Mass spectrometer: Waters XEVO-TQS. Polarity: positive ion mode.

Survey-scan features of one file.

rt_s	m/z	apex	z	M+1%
126	686.563	2.5e7	-	-
127	612.377	2.7e7	-	-
129	240.330	2.9e7	-	-
129	240.010	2.6e7	-	-
130	240.266	2.9e7	-	-
131	240.138	2.9e7	-	-
134	305.628	3.8e7	-	-
135	694.692	2.6e7	-	-
135	833.778	2.6e7	-	-
136	535.821	2.8e7	-	-
138	362.666	3.0e7	-	-
142	240.074	2.6e7	-	-
144	240.010	2.6e7	-	-
146	833.138	2.6e7	-	-
147	240.202	2.9e7	-	-
151	694.692	2.7e7	-	-
153	535.693	2.7e7	-	-
154	715.430	2.7e7	-	-
157	326.433	2.7e7	-	-
159	832.562	3.0e7	-	-
166	714.406	3.1e7	-	-
167	240.074	2.9e7	-	-
167	240.138	2.7e7	-	-
167	535.757	2.7e7	-	-
167	833.138	2.4e7	-	-
168	833.074	3.1e7	-	-
171	359.594	3.9e7	-	-
173	714.726	4.5e7	-	-
173	686.499	2.8e7	-	-
173	833.202	2.5e7	-	-
175	832.690	2.8e7	-	-
175	694.820	2.4e7	-	-
177	326.433	2.9e7	-	-
178	833.138	2.6e7	-	-
179	536.141	2.8e7	-	-
182	714.406	2.8e7	-	-
182	712.550	2.7e7	-	-
185	694.628	3.2e7	-	-
191	694.692	2.8e7	-	-
194	694.756	2.7e7	-	-
